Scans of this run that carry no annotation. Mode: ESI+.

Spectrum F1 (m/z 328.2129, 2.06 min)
328.2124:100 251.1279:15 85.0247:7 150.0509:5 167.1059:4 121.0985:4 252.1288:3 106.0472:3 152.0687:2 233.0324:2

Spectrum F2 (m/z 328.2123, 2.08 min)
328.2131:100 251.1291:13 326.0422:10 121.0975:6 150.0506:5 309.0289:5 308.0256:3 326.1589:3 149.0923:3 152.0703:3

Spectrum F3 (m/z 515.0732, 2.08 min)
337.1053:100 435.1129:44 283.1270:40 282.1288:24 338.1068:22 435.0760:20 363.0918:15 437.1172:11 474.1348:10 249.9828:9

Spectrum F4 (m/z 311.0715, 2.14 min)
180.0095:100 162.0188:29 206.0272:28 162.0512:20 181.0171:15 271.1234:14 208.0951:13 269.0580:13 130.0461:12 133.0784:11

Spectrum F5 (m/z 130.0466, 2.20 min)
130.0468:100 84.0395:65 83.0558:8 84.0762:3 124.9982:3 102.0470:2 120.0156:2 78.9951:2

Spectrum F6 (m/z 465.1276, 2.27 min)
465.1287:100 298.1190:61 344.1109:33 299.1208:33 313.1419:32 288.1918:22 289.1532:12 227.0775:8 290.2010:8 345.1075:8

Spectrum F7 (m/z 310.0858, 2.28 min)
181.0416:100 130.0468:22 310.0872:15 182.0435:9 84.0403:2

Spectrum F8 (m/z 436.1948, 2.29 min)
436.1983:100 434.2168:15 260.1630:12 258.1858:11 201.1258:5 232.9840:5 141.0162:3 411.0672:3 259.1877:3 198.1033:2

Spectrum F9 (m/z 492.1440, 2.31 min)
492.1431:100 316.1125:50 182.0597:23 257.0976:16 317.1147:11 318.1063:7 283.1327:7 192.0962:5 337.1059:4 258.1330:4

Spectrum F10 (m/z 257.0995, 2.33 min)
257.0964:100 97.0620:5 199.0973:5 214.9806:5 212.1251:3 193.1168:3 226.1054:3 199.0609:3 238.0690:3 138.0853:3

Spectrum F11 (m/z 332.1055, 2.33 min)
149.0557:100 332.1077:71 198.0559:34 299.1255:19 135.0499:18 155.0681:16 166.0818:13 178.0815:13 150.0617:10 201.1274:9

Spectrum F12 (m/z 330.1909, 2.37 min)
330.1921:100 154.0837:26 151.0737:20 123.0762:12 149.0572:9 253.1052:8 169.0838:7 316.1073:3 283.1276:3 155.0840:2

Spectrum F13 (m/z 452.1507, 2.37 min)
452.1502:100 300.1657:88 285.1422:56 331.1296:26 152.0875:25 301.1693:17 286.1455:13 165.0958:8 299.1594:7 332.1338:6

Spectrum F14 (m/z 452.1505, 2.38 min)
452.1510:100 300.1664:61 285.1420:26 331.1312:21 152.0877:14 301.1685:11 299.1579:6 286.1458:5 165.0955:3 332.1356:3

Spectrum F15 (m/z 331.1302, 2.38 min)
331.1319:100 149.0565:49 154.0856:22 314.0968:14 151.0730:12 85.0235:8 181.0426:7 180.0347:7 284.1285:5 285.1383:5

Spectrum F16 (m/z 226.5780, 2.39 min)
166.0670:100 182.0450:32 150.0894:29 181.0384:20 122.0248:17 120.0779:16 123.0318:13 152.0888:10 168.0986:10 151.0856:9

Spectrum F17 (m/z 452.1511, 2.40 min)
452.1485:100 300.1653:81 285.1431:53 331.1287:25 152.0871:19 301.1688:15 286.1478:10 299.1599:6 332.1341:5 149.0816:4

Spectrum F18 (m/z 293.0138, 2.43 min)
293.0157:100 274.1671:6 234.0857:6 232.0548:6 110.0621:5 124.0439:5 235.9500:4 246.1057:4 125.0573:4 128.1005:4

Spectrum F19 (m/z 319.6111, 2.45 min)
300.1647:100 285.1419:61 152.0874:54 210.0100:34 301.1710:24 130.0474:23 84.0394:16 145.0599:15 199.0705:10 311.0973:9

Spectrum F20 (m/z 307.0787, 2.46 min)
307.0823:100 199.0194:88 200.0235:26 133.0987:14 217.0315:13 249.1110:11 166.0677:10 138.9689:10 85.0267:9 183.1123:9

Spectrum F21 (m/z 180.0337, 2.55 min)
180.0338:100 165.0098:20 163.0597:10 139.0612:10 150.0522:7 168.0617:7 122.0553:6 152.0630:3 137.0140:3 137.0741:2

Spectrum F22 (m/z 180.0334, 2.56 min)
180.0331:100 165.0114:29 150.0522:28 139.0584:9 163.0621:7 168.0614:6 105.0331:5 107.0799:4 148.0420:4 163.0875:4

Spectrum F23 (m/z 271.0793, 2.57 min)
271.0802:100 213.1100:6 85.0233:6 111.0778:5 197.0424:4 211.0608:4 83.0196:3 163.0306:3 85.0598:3 228.1038:2

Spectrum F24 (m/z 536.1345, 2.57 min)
360.1012:100 361.1051:25 536.1325:22 362.0994:8 327.1216:4 149.0708:4 133.0810:3 212.0367:3 534.3176:3 337.1148:3

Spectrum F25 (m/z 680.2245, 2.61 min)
680.2267:100 300.1666:58 285.1429:25 165.0957:9 299.1592:8 331.1289:7 367.1089:5 298.1550:4 152.0858:4 205.1504:3

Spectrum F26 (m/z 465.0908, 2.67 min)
465.0894:100 287.1259:92 313.1056:52 344.0703:44 295.0959:35 463.1589:26 462.2343:24 286.2010:18 288.1252:15 326.0566:14

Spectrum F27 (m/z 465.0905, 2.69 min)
287.1271:100 462.2331:76 313.1047:64 465.0889:54 344.0711:45 295.0947:38 288.1259:28 463.2393:24 251.1254:14 227.1251:13

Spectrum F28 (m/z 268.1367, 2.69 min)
134.0932:100 239.1383:86 162.0899:52 197.1277:34 161.1042:25 225.1248:20 135.0957:14 240.1375:13 249.1165:13 221.1267:7

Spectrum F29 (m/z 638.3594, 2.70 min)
638.3557:100 575.1853:42 300.1679:18 632.0205:18 313.1483:17 232.0909:17 285.1501:17 331.1277:16 632.3553:16 331.1587:14

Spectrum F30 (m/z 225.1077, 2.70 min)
225.1083:100 173.0135:11 212.0564:10 201.0454:10 154.9432:9 196.0988:9 93.0648:9 177.0301:8 181.1436:8 121.0797:8

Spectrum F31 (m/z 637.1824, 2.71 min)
575.1831:100 313.1521:50 632.3510:48 331.1583:44 300.1667:38 543.3260:38 333.1428:34 576.1852:32 285.1479:29 303.1641:20

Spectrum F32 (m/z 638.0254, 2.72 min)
638.0269:100 232.0924:35 575.1892:32 632.3529:20 300.1623:18 331.1319:16 333.1466:15 632.6885:15 515.2730:15 613.3660:13

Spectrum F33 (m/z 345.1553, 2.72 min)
169.1192:100 151.1091:93 133.0972:72 197.1163:65 163.0731:58 153.1232:50 151.0732:48 109.0939:43 85.0262:39 203.1231:39

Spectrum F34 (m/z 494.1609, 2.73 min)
494.1619:100 300.1675:63 285.1416:52 299.1598:20 301.1713:18 152.0966:16 321.1096:8 313.1392:8 179.0775:8 286.1729:7

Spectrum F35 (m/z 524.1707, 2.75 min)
524.1701:100 300.1668:73 285.1405:32 286.1443:16 301.1759:13 152.0881:12 299.1582:7 522.1454:6 331.1329:4 298.1186:4

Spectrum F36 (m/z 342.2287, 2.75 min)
342.2290:100 163.0765:19 163.1130:10 183.1130:9 169.0852:7 296.1964:6 283.1506:6 199.1934:6 84.0745:5 86.0909:5

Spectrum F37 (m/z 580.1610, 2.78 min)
333.1484:100 182.0625:60 518.1575:55 300.1648:48 285.1433:32 580.1546:29 562.1515:28 331.1302:22 337.1071:22 293.1456:20

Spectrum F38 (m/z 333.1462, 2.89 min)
333.1459:100 182.0617:37 152.0882:17 150.0889:14 300.1660:9 151.0958:5 149.0583:4 183.0666:4 120.0771:3 168.0983:3

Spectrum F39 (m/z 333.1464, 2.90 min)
333.1464:100 182.0618:24 150.0887:11 152.0881:10 300.1653:7 151.0956:3 183.0638:3 149.0567:3 168.1001:2 166.0307:1

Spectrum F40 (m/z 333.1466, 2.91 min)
333.1462:100 182.0622:26 152.0869:10 300.1666:9 150.0893:8 149.0576:7 151.0959:4 168.0987:3 120.0776:3 299.1585:2

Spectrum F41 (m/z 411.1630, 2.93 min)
235.1296:100 411.1624:45 237.1834:11 236.1374:9 135.1147:5 219.0971:4 409.2290:4 199.0235:3 237.1462:3 351.1550:3

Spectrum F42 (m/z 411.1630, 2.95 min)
235.1287:100 411.1665:64 237.1809:21 409.2039:10 233.1138:9 409.2513:8 199.0197:8 409.1145:7 149.1342:7 271.1313:7

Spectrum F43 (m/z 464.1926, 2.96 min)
288.1592:100 464.1943:62 203.0694:18 289.1656:15 287.1256:11 201.1705:4 290.1385:4 291.1175:4 309.1423:4 462.0972:4

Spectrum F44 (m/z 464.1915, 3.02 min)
288.1601:100 464.1942:61 203.0689:20 289.1618:17 204.0759:4 287.1299:3

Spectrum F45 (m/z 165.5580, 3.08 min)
155.0484:100 141.0574:61 105.0301:55 136.0765:51 152.0768:41 125.0748:39 163.0087:37

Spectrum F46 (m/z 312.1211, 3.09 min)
312.1200:100 310.2010:91 85.0245:36 253.1445:22 251.1283:15 123.1134:7 93.0652:6 149.0604:5 157.0528:5 277.1493:5

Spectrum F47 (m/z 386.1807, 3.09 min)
210.1468:100 386.1807:38 211.1536:21 150.1264:14 213.0871:8 272.0674:8 138.0573:6 150.0766:6 204.8842:5 267.1549:5

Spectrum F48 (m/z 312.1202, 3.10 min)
310.2022:100 85.0227:34 312.1212:28 251.1225:11 121.0978:10 253.1448:9 123.1134:8 252.1310:6 149.0938:6 167.1061:4

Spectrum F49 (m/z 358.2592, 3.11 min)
358.2579:100 163.0737:11 183.0449:5 225.0345:5 164.0781:5 211.1166:5 155.0784:5 179.1400:5 85.0244:5 181.1210:4

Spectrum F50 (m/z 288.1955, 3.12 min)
288.1971:100 201.0515:41 271.1915:8 213.1256:5 215.1409:5 283.0905:4 96.0813:3 230.0629:3 85.0250:2 200.9906:2

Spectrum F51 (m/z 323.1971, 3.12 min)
323.1977:100 215.1455:18 75.0938:15 133.1011:12 241.1187:12 287.2416:11 227.1488:11 85.0262:9 321.1367:9 178.1326:9

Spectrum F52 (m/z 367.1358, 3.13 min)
367.1393:100 199.0201:87 191.1019:25 365.1364:25 365.1679:9 309.2836:8 209.1198:7 269.1847:7 365.1108:7 200.0122:6

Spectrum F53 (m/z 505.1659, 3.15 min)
300.1648:100 505.1630:80 285.1432:41 152.0910:35 503.2153:22 208.1337:18 301.1697:17 303.1236:14 255.2133:12 199.0217:11

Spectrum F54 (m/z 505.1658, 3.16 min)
300.1661:100 505.1610:75 152.0894:45 503.2272:40 285.1422:30 327.1587:14 301.1704:13 327.1959:11 203.1250:11 97.0942:10

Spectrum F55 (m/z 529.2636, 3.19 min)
529.2617:100 353.2345:90 317.2479:20 354.2318:19 356.2804:12 77.0740:11 177.0910:11 527.2227:10 164.1141:10 133.1003:10

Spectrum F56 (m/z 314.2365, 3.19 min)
149.0566:100 312.2162:96 253.1440:30 255.1587:25 85.0239:25 144.1014:20 277.2271:17 256.1580:13 81.0642:12 253.0766:12

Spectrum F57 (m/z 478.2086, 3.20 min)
302.1752:100 303.1784:23 304.1937:10 478.2115:7 300.1556:4 476.1893:4 301.1815:3 301.1571:3 283.1895:3 167.1062:2

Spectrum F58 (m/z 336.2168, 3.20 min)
336.2189:100 85.0223:33 277.1447:19 318.1334:16 169.1098:10 212.0985:9 259.0958:8 147.0783:8 147.1140:8 155.0835:8

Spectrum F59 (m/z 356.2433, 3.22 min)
356.2448:100 135.1143:14 153.1253:11 213.0759:8 154.1289:4 297.1628:4 119.0741:3 230.0830:3 266.9415:3 207.1378:2

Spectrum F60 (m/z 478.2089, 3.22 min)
302.1770:100 303.1842:28 304.1882:26 478.2090:12 303.1533:10 309.9816:8 462.3622:7 168.0833:7 230.9154:6 283.1553:6

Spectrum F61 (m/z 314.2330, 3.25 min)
314.2339:100 255.1577:16 85.0235:12 149.0563:8 153.1225:7 312.2194:4 256.1588:3 144.1028:2 150.0626:2 213.0062:1

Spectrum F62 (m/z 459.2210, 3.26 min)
283.1884:100 459.2229:96 284.1967:11 457.2235:10 282.1793:9 439.2263:6 309.1235:5 283.1209:5 351.1941:5 443.2810:5

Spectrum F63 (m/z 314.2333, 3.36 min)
314.2347:100 149.0566:31 255.1586:14 85.0216:12 157.0478:8 312.2134:7 171.1379:6 195.1027:4 144.1045:4 153.1262:4

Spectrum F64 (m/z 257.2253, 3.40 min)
257.2280:100 147.1158:14 135.1133:9 95.0838:9 175.1471:8 214.9590:8 161.1300:6 83.0781:5 161.0952:5 189.1686:5

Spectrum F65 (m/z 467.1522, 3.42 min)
291.1213:100 467.1568:75 292.1223:43 271.2297:19 377.1814:12 306.1094:12 253.1715:11 431.2987:11 465.2150:11 273.2268:11

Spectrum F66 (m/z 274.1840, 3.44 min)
255.2068:100 215.1805:18 257.1610:17 229.1279:14 147.1126:13 190.9863:12 171.0770:11 201.1546:11 274.1811:11 135.1142:10

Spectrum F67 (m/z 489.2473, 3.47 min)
489.2488:100 313.2160:25 311.2198:24 217.0303:22 199.0175:18 239.1135:13 399.2338:12 431.2369:12 344.1466:12 260.9096:10

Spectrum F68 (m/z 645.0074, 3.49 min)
337.0992:100 397.3133:60 524.4766:58 381.3134:53 394.2460:52 271.2064:48 462.8286:48 146.9966:42 327.2700:40 399.3155:40

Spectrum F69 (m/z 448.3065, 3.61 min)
448.3086:100 355.2629:39 309.2599:33 373.2798:31 430.2986:21 310.2605:16 337.2562:14 356.2662:8 371.2544:6 446.2972:5

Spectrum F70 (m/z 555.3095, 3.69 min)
555.3124:100 189.1604:4 418.0483:3 130.0851:3 333.1983:3 304.9821:2 419.0304:2 479.0477:2 434.9347:2 550.1301:2

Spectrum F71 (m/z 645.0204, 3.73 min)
645.0109:100 535.2440:85 337.1033:75 195.0238:57 544.3203:52 537.9745:49 384.8420:41 543.0192:41 224.9859:39 571.2493:38

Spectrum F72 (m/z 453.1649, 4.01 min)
453.1668:100 258.9790:10 290.8937:10 402.0100:10 194.9213:9 189.1317:9 377.0220:8 354.9228:8 409.0403:8 274.9314:7

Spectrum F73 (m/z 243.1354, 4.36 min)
243.1348:100 192.0582:13 183.0661:7

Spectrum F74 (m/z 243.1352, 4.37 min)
243.1355:100 109.0987:6 226.1783:6 173.1026:4

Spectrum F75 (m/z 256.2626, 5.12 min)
256.2652:100 239.1493:12 240.1427:7 212.9660:6 212.9015:5 213.0004:5 177.0233:4 89.0562:4 250.9451:4

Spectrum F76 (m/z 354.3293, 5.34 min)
331.3037:100 75.0221:17 111.1136:14 352.2785:13 313.2868:11 113.0779:11 117.0686:10 111.0585:10 291.9201:8 333.3299:8

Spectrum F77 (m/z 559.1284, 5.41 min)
559.1299:100 373.0982:14 372.0975:6 225.0615:6 224.0634:5 223.0647:5 356.0754:4 357.0680:4 299.0852:3 371.0937:3

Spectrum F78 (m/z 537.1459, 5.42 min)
355.0712:100 371.0995:82 373.0971:30 225.0434:23 285.0096:20 223.0578:19 299.0586:17 372.1028:16 223.0355:15 224.0297:15

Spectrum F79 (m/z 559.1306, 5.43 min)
559.1328:100 373.0987:15 357.0672:9 374.0994:6 224.0647:5 223.0602:4 358.0804:4 225.0596:3 355.0709:3 372.0987:3

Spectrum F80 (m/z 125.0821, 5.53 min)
125.0810:100 84.0429:16 83.0517:11 116.9680:10

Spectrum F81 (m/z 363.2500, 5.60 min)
149.0160:100 117.0692:65 319.2781:60 361.2609:60 361.1115:56 247.0758:53 251.9938:53 203.0659:49 291.8346:44 261.0113:40

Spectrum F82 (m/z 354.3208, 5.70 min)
331.3020:100 354.3223:49 332.3048:21 314.2920:18 313.3030:15 352.3627:9 296.2844:7 332.6556:7 117.0740:6 313.2754:6

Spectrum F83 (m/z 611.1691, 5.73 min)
355.0705:100 371.1010:80 223.0619:65 372.1042:29 357.0674:25 356.0688:24 285.0117:19 359.0278:18 299.0615:18 445.1268:18

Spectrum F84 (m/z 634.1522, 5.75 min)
634.1484:100 373.1095:14 356.0601:13 358.0732:13 357.0762:13 374.0981:13 224.0609:13 225.0631:12 372.1021:10 226.0420:9

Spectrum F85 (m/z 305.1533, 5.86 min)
305.1572:100 280.8984:14 252.9051:14 303.2000:11 264.8859:10 234.8880:9 262.8821:9 236.9115:8 270.9147:7 282.8901:7

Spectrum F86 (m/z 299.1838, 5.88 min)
299.1835:100 283.1700:16 277.9060:10 201.1134:9 227.8600:9 284.1801:8 194.1280:7 271.1385:7 133.0740:7 177.1156:6

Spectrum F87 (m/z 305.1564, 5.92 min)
305.1571:100 280.9042:28 282.8973:12 234.8963:9 299.9058:7 260.0959:7 233.8878:6 252.9058:6 137.1294:5 222.8681:5

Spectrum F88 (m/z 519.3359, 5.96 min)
347.1798:100 459.3051:83 403.2356:73 404.2439:33 460.3096:32 481.2874:19 348.1843:16 292.1167:16 235.0507:16 347.2165:15

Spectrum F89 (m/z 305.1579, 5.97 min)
305.1582:100 280.8966:23 234.8954:9 197.0874:8 246.8950:7 182.0464:6 299.9159:6 262.8885:6 74.9623:5 263.8965:5

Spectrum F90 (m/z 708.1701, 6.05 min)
708.1788:100 371.0991:39 355.0726:35 431.0905:22 374.0916:21 357.0625:20 448.1228:17 372.1028:16 373.1036:13 223.0638:12

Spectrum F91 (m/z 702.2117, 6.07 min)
371.1007:100 355.0710:64 445.1194:55 223.0631:47 429.0868:45 372.1033:42 297.0825:37 299.0642:33 356.0725:29 373.0987:27

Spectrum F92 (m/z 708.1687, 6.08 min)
708.1714:100 372.1041:31 373.0957:28 357.0642:21 356.0722:20 375.0862:18 299.0799:17 225.0586:14 363.0429:10 431.0909:10

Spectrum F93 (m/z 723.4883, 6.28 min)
663.4537:100 664.4594:63 607.3903:55 439.2029:35 495.2643:33 551.3237:33 608.3913:31 685.4344:31 337.1058:26 496.2771:20

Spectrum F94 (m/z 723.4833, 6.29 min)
663.4526:100 551.3336:36 664.4590:34 607.3842:28 685.4325:24 608.3972:23 495.2626:20 552.3348:11 439.1995:9 665.4555:7

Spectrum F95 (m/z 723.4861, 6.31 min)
663.4539:100 664.4579:63 685.4357:33 607.3958:31 551.3303:28 608.3914:19 495.2629:18 665.4614:11 552.3350:11 686.4385:11

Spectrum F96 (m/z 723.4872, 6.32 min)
663.4543:100 664.4581:50 607.3909:30 551.3264:20 685.4371:17 495.2669:15 608.3942:13 665.4626:13 552.3337:8 439.2040:7

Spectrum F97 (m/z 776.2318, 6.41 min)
371.1034:100 355.0695:60 445.1223:42 299.0614:38 372.1011:37 297.0826:34 356.0703:33 429.0902:23 373.1013:22 359.0260:19

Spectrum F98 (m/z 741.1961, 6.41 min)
299.0607:100 359.0288:54 505.1039:30 415.0351:30 239.0954:30 503.1091:27 504.1111:27 301.0589:26 300.0619:25 429.0890:25

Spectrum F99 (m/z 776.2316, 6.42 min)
371.1011:100 355.0707:62 372.1019:43 299.0627:34 445.1194:34 429.0900:30 223.0635:25 297.0816:22 373.0990:21 446.1205:20

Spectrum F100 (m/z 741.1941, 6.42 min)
299.0629:100 359.0243:52 300.0629:46 503.1134:42 415.0349:36 429.0904:35 355.0707:27 239.0898:25 504.1090:22 430.0937:21

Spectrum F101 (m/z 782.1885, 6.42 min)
373.0990:100 782.1940:83 357.0696:69 372.1084:60 356.0755:53 299.0658:49 374.1022:46 355.0695:42 371.0993:39 448.1174:37

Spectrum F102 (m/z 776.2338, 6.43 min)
371.1010:100 355.0697:49 372.1031:38 445.1221:31 299.0613:30 373.1005:29 429.0908:23 503.1193:21 297.0823:19 356.0697:17

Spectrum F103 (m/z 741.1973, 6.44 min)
299.0596:100 415.0371:43 429.0908:42 503.1072:42 300.0640:38 281.0517:36 355.0708:30 416.0325:27 359.0298:24 430.0848:17

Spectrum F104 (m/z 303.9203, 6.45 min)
280.8989:100 244.8920:53 262.8915:48 252.9036:44 282.8966:34 225.1547:34 246.8833:33 285.1509:33 234.8966:30 300.8895:30

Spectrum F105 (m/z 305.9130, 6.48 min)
280.8994:100 282.8990:70 298.9109:51 252.9050:34 236.8935:32 264.8839:17 256.8991:16 260.9059:16 218.8950:15 287.1169:15

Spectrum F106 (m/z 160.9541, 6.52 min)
117.9562:100 142.9536:59 119.9596:36 118.9688:33 144.0763:26 141.9753:22 127.9518:21 159.1562:21 114.9543:18

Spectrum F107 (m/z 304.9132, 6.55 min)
280.9025:100 282.8976:64 252.9060:46 234.8911:43 262.8900:32 281.8992:28 254.8967:25 264.8777:16 268.8940:16 209.8990:15

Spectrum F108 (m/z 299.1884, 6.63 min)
299.1844:100 239.1468:18 283.1716:15 133.0873:13 218.9007:6 89.0285:6 173.1026:6 192.8716:6 233.1403:6 257.0275:6

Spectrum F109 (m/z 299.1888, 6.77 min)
133.0840:100 239.1500:95 283.1753:78 253.1836:53 233.8979:46 147.0246:38 209.8768:33 148.9592:32 242.1850:32 221.1560:30

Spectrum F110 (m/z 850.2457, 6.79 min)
371.1032:100 355.0717:62 372.1039:42 445.1258:40 356.0705:37 223.0615:34 429.0869:31 281.0516:27 431.0854:22 299.0630:18

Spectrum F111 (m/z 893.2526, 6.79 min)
355.0718:100 371.1025:86 356.0706:45 429.0873:34 299.0641:34 357.0736:33 445.1187:28 373.1018:22 372.1076:22 297.0820:20

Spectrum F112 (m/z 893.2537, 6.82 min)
355.0708:100 371.1032:71 429.0858:32 445.1210:27 357.0659:24 356.0690:21 372.1038:20 297.0865:18 430.0912:18 299.0616:18

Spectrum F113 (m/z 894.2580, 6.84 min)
355.0690:100 371.1008:79 429.0914:57 445.1195:44 299.0626:33 356.0684:25 415.0476:19 221.0835:19 285.0104:18 430.0926:17

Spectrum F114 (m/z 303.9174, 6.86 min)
280.9031:100 282.8991:34 252.9046:27 191.8897:26 234.8939:25 300.9073:24 299.9137:22 250.8870:19 281.8932:18 218.8779:15

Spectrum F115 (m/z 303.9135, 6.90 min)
280.9001:100 298.9116:59 252.9035:46 281.9008:37 282.8956:32 234.9011:31 244.8892:27 262.8879:27 209.8931:26 216.8815:23

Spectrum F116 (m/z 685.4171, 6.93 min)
625.3869:100 626.3845:69 569.3201:49 513.2606:35 514.2654:20 457.1941:16 337.1015:15 570.3148:15 627.3784:13 621.0788:9

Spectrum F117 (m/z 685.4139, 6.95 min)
625.3823:100 569.3193:31 513.2653:24 626.3859:24 627.3871:23 570.3293:10 641.0152:10 625.3042:10 401.1247:9 641.9930:9

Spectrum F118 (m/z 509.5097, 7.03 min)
509.5036:100 254.2457:35 271.2781:22 471.7877:13 226.2254:11 282.3106:11 489.7928:11 318.7911:10 282.2743:10 310.3178:9

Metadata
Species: Homo sapiens
Mass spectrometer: maXis
Material: urine
Clinical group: healthy
Data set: DrugMetabolism
Accession: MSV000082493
